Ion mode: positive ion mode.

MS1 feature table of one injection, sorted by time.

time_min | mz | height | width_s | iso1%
17.91 | 320.877 | 3.1e1 | 2 | -
17.91 | 163.994 | 2.0e1 | 4 | -
17.92 | 434.728 | 2.3e1 | 4 | -
17.92 | 151.953 | 1.6e1 | 4 | -
17.93 | 113.015 | 1.5e1 | 4 | -
17.93 | 478.699 | 1.0e1 | 6 | -
17.94 | 112.959 | 4.5e1 | 7 | -
17.94 | 420.786 | 2.7e1 | 5 | -
17.94 | 131.973 | 1.9e1 | 7 | -
17.94 | 110.522 | 3.4e1 | 7 | -
17.94 | 137.991 | 2.3e1 | 7 | -
17.94 | 153.953 | 1.9e1 | 5 | -
17.95 | 109.021 | 1.6e1 | 8 | -
17.95 | 248.871 | 1.4e1 | 4 | -
17.95 | 148.472 | 1.3e1 | 7 | -
17.96 | 304.894 | 4.7e1 | 17 | -
17.96 | 156.967 | 4.7e1 | 7 | -
17.96 | 143.959 | 3.2e1 | 7 | -
17.96 | 144.986 | 2.8e1 | 4 | -
17.96 | 454.781 | 1.9e1 | 9 | -
17.96 | 642.614 | 1.3e1 | 4 | -
17.97 | 262.864 | 3.0e1 | 4 | -
17.97 | 127.970 | 2.1e1 | 4 | -
17.97 | 422.809 | 8.1e0 | 4 | -
17.98 | 110.520 | 3.9e1 | 16 | -
17.98 | 138.997 | 2.6e1 | 8 | -
17.98 | 404.808 | 1.5e1 | 5 | -
17.98 | 185.920 | 1.4e1 | 4 | -
17.98 | 206.435 | 8.1e0 | 4 | -
17.99 | 180.991 | 1.4e1 | 4 | -
17.99 | 239.889 | 1.3e1 | 4 | -
17.99 | 143.046 | 1.3e1 | 5 | -
17.99 | 274.859 | 1.2e1 | 4 | -
17.99 | 125.976 | 9.1e0 | 4 | -
17.99 | 187.965 | 1.7e1 | 4 | -
17.99 | 116.975 | 5.6e0 | 6 | -
18.00 | 276.894 | 3.9e1 | 10 | -
18.00 | 125.471 | 1.5e1 | 10 | -
18.00 | 112.521 | 1.4e1 | 5 | -
18.00 | 111.519 | 1.0e1 | 4 | -
